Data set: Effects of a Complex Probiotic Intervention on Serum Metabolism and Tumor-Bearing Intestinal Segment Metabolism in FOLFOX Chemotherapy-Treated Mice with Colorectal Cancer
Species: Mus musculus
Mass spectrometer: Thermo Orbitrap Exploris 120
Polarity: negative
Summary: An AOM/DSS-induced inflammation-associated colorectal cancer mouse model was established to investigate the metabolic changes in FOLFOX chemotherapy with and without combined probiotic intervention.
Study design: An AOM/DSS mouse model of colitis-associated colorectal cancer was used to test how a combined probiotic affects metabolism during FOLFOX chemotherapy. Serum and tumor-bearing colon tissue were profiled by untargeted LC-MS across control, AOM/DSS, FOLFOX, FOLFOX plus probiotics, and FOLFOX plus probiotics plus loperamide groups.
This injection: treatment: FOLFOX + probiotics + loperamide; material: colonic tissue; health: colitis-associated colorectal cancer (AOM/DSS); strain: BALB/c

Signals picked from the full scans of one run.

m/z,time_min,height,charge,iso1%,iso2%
368.058,4.38,1.5e5,-,-,-
469.043,4.38,1.4e5,-,-,-
441.032,4.38,1.4e5,-,-,-
446.140,4.39,7.2e5,-,-,-
545.039,4.39,3.6e5,-,-,-
298.931,4.39,1.9e5,-,-,-
439.095,4.39,1.7e5,-,-,-
181.947,4.39,1.6e5,-,-,-
561.012,4.39,1.4e5,-,-,-
643.014,4.40,2.3e5,-,-,-
523.056,4.41,1.5e6,1,17,11
310.956,4.41,1.2e6,-,-,-
347.001,4.41,1.0e6,1,9,-
378.980,4.41,8.8e5,-,-,-
349.016,4.41,4.4e5,-,-,-
685.108,4.41,4.1e5,1,26,-
292.945,4.41,3.9e5,-,-,-
394.954,4.41,3.3e5,-,-,-
258.037,4.41,3.1e5,-,-,-
416.965,4.41,2.9e5,-,-,-
312.918,4.41,2.3e5,-,-,-
324.972,4.41,2.3e5,-,-,-
596.915,4.41,2.2e5,-,-,-
498.939,4.41,2.1e5,-,-,-
429.019,4.41,1.7e5,-,-,-
489.040,4.41,1.5e5,-,-,-
184.985,4.42,1.2e6,1,3,-
476.957,4.42,1.1e6,1,7,-
574.934,4.42,9.5e5,-,-,-
254.899,4.42,8.4e5,-,-,-
590.907,4.42,4.1e5,-,-,-
492.931,4.42,3.9e5,-,-,-
672.909,4.42,3.8e5,-,-,-
451.048,4.42,3.8e5,-,-,-
314.975,4.42,3.5e5,-,-,-
340.967,4.42,3.4e5,-,-,-
445.014,4.42,3.2e5,-,-,-
358.947,4.42,2.8e5,-,-,-
694.891,4.42,2.3e5,-,-,-
496.931,4.42,2.3e5,-,-,-
256.970,4.42,2.1e5,-,-,-
639.009,4.42,2.1e5,-,-,-
617.027,4.42,2.1e5,-,-,-
312.941,4.42,2.0e5,-,-,-
710.865,4.42,1.8e5,-,-,-
612.889,4.42,1.6e5,-,-,-
356.014,4.42,1.6e5,-,-,-
377.011,4.42,1.6e5,-,-,-
384.032,4.42,1.5e5,-,-,-
459.032,4.42,1.5e5,-,-,-
808.841,4.42,1.4e5,-,-,-
454.975,4.44,1.4e6,1,8,-
252.951,4.44,1.2e6,-,-,-
662.155,4.44,5.0e5,1,22,-
366.982,4.44,4.2e5,-,-,-
434.864,4.44,3.1e5,-,-,-
532.841,4.44,3.1e5,-,-,-
548.814,4.44,3.0e5,-,-,-
552.951,4.44,2.7e5,-,-,-
330.574,4.44,2.7e5,-,-,-
282.952,4.44,2.3e5,-,-,-
646.790,4.44,2.0e5,-,-,-
478.921,4.44,2.0e5,-,-,-
288.986,4.44,1.8e5,-,-,-
688.883,4.44,1.7e5,-,-,-
523.997,4.44,1.7e5,-,-,-
533.030,4.44,1.6e5,-,-,-
576.896,4.44,1.5e5,-,-,-
354.983,4.44,1.5e5,-,-,-
387.010,4.44,1.4e5,-,-,-
288.996,4.44,1.4e5,-,-,-
216.928,4.45,1.3e6,-,-,-
273.001,4.45,1.1e6,-,-,-
186.964,4.45,1.0e6,-,-,-
334.878,4.45,9.2e5,-,-,-
512.821,4.45,8.3e5,-,-,-
428.855,4.45,7.3e5,-,-,-
330.878,4.45,5.8e5,-,-,-
510.859,4.45,5.4e5,-,-,-
198.917,4.45,5.3e5,-,-,-
414.844,4.45,4.1e5,-,-,-
526.832,4.45,3.8e5,-,-,-
370.979,4.45,3.7e5,-,-,-
197.894,4.45,3.2e5,1,15,-
610.797,4.45,3.2e5,-,-,-
178.884,4.45,2.6e5,-,-,-
630.816,4.45,2.5e5,-,-,-
350.928,4.45,2.3e5,-,-,-
98.955,4.45,2.1e5,-,-,-
534.802,4.45,2.0e5,-,-,-
608.835,4.45,2.0e5,-,-,-
314.027,4.45,2.0e5,-,-,-
624.806,4.45,1.5e5,-,-,-
390.899,4.46,9.8e5,-,-,-
582.116,4.46,4.4e5,-,-,-
488.876,4.46,2.3e5,-,-,-
282.961,4.46,1.8e5,-,-,-
266.967,4.46,1.8e5,-,-,-
595.993,4.46,1.7e5,-,-,-
693.970,4.46,1.7e5,-,-,-
158.925,4.47,8.8e5,-,-,-
629.894,4.47,4.8e5,-,-,-
749.852,4.47,3.0e5,-,-,-
467.065,4.47,1.9e5,-,-,-
727.871,4.47,1.8e5,-,-,-
765.825,4.47,1.6e5,-,-,-
326.988,4.47,1.6e5,-,-,-
771.834,4.47,1.4e5,-,-,-
531.917,4.48,1.1e6,-,-,-
209.029,4.48,4.6e5,-,-,-
314.992,4.48,2.0e5,-,-,-
575.882,4.48,1.7e5,-,-,-
433.941,4.49,8.8e5,-,-,-
770.913,4.49,7.8e5,-,-,-
651.876,4.49,4.9e5,-,-,-
256.969,4.49,4.5e5,-,-,-
553.901,4.49,4.1e5,-,-,-
281.030,4.49,3.6e5,-,-,-
212.980,4.49,3.0e5,-,-,-
471.897,4.49,2.8e5,-,-,-
868.889,4.49,2.4e5,-,-,-
275.016,4.49,2.2e5,-,-,-
222.014,4.49,1.9e5,-,-,-
295.985,4.49,1.7e5,-,-,-
933.912,4.49,1.7e5,-,-,-
98.973,4.49,1.6e5,-,-,-
672.936,4.50,1.3e6,1,7,5
335.964,4.50,7.6e5,-,-,-
259.970,4.50,7.2e5,-,-,-
574.959,4.50,7.2e5,-,-,-
296.981,4.50,6.6e5,1,8,-
357.946,4.50,6.5e5,-,-,-
694.918,4.50,6.4e5,-,-,-
715.979,4.50,5.7e5,-,-,-
813.956,4.50,5.4e5,1,13,-
792.895,4.50,4.2e5,-,-,-
258.985,4.50,3.9e5,-,-,-
911.933,4.50,3.4e5,-,-,-
596.942,4.50,3.3e5,-,-,-
618.002,4.50,2.8e5,-,-,-
710.892,4.50,2.7e5,-,-,-
219.977,4.50,2.6e5,-,-,-
569.873,4.50,2.2e5,-,-,-
890.870,4.50,2.2e5,-,-,-
196.950,4.50,2.2e5,-,-,-
400.988,4.50,2.1e5,-,-,-
275.943,4.50,2.1e5,-,-,-
498.966,4.50,1.8e5,-,-,-
294.926,4.50,1.7e5,-,-,-
737.961,4.50,1.7e5,-,-,-
308.977,4.50,1.6e5,-,-,-
505.987,4.50,1.5e5,-,-,-
234.940,4.50,1.4e5,-,-,-
857.000,4.50,1.4e5,-,-,-
455.924,4.52,5.6e5,-,-,-
165.040,4.52,3.2e5,-,-,-
667.849,4.52,2.3e5,-,-,-
373.921,4.52,2.1e5,-,-,-
476.983,4.52,2.1e5,-,-,-
555.863,4.52,1.9e5,-,-,-
835.937,4.52,1.8e5,-,-,-
808.868,4.52,1.6e5,-,-,-
673.859,4.53,1.8e5,-,-,-
804.215,4.53,1.4e5,-,-,-
554.121,4.54,7.3e5,1,23,-
96.966,4.54,3.0e5,-,-,-
652.097,4.54,1.4e5,-,-,-
400.027,4.55,1.3e6,-,-,-
667.062,4.55,9.3e5,1,33,47
333.027,4.55,4.5e5,2,37,-
765.039,4.55,3.6e5,-,-,-
462.065,4.55,3.6e5,-,-,-
850.137,4.55,3.1e5,-,-,-
752.161,4.55,2.7e5,-,-,-
334.025,4.55,2.3e5,-,-,-
230.528,4.55,2.2e5,-,-,-
767.035,4.55,1.8e5,-,-,-
718.494,4.55,1.8e5,-,-,-
740.016,4.55,1.7e5,-,-,-
863.015,4.55,1.6e5,-,-,-
691.027,4.55,1.6e5,-,-,-
807.096,4.56,8.3e5,1,31,16
193.023,4.56,7.6e5,1,8,-
731.101,4.56,4.9e5,1,23,-
633.124,4.56,4.4e5,1,28,-
306.065,4.56,4.3e5,-,-,-
905.072,4.56,3.4e5,1,43,-
829.077,4.56,3.3e5,-,-,-
948.115,4.56,2.8e5,-,-,-
747.075,4.56,1.9e5,-,-,-
680.497,4.56,1.8e5,-,-,-
78.791,4.56,1.7e5,-,-,-
649.098,4.56,1.5e5,-,-,-
729.484,4.56,1.5e5,-,-,-
845.051,4.56,1.4e5,-,-,-
638.989,4.59,1.4e5,-,-,-
519.030,4.61,4.2e5,-,-,-
714.983,4.61,2.7e5,-,-,-
812.959,4.61,2.4e5,-,-,-
421.053,4.61,2.3e5,-,-,-
